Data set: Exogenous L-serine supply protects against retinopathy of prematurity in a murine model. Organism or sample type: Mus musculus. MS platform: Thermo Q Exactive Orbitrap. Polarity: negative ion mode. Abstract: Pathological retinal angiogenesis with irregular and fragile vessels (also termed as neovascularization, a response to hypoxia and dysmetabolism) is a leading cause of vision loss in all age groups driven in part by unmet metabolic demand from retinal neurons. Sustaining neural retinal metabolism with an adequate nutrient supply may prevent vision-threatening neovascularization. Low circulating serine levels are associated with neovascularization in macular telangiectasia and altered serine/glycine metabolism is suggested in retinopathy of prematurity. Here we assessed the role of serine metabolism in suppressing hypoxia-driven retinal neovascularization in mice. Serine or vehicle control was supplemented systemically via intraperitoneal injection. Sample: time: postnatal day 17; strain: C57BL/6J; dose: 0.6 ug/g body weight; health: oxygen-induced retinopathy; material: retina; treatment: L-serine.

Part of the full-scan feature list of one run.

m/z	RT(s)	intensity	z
206.1031	56	1.8e4	-
204.0512	56	1.8e4	-
827.9751	56	1.6e4	-
211.0611	56	1.6e4	-
273.1093	56	1.6e4	-
462.3176	56	1.6e4	-
182.0919	56	1.5e4	-
146.0475	56	1.5e4	-
574.9817	56	1.4e4	-
629.2681	56	1.3e4	-
280.0939	56	1.2e4	-
107.0552	57	3.7e4	-
271.0936	57	1.6e4	-
119.0474	58	2.6e4	-
100.6831	60	1.4e4	-
141.0191	61	2.3e4	-
78.3871	61	2.0e4	-
161.0534	62	1.4e4	-
215.0560	62	1.3e4	-
83.0431	62	1.3e4	-
192.0513	62	1.2e4	-
256.1191	62	1.2e4	-
106.0194	64	1.1e5	-
103.0288	64	1.4e4	-
103.0386	65	1.5e4	-
178.9822	65	1.4e4	-
233.9229	65	1.2e4	-
121.9981	66	3.6e4	-
221.8816	66	1.8e4	-
574.9631	66	1.5e4	-
183.0297	66	1.3e4	-
276.0991	66	1.3e4	-
130.0269	68	1.2e4	-
105.0318	71	1.6e4	-
247.0935	71	1.3e4	-
108.0440	73	2.1e4	-
121.0028	73	1.7e4	-
284.1253	73	1.2e4	-
258.9198	73	1.2e4	-
149.0817	74	3.6e4	-
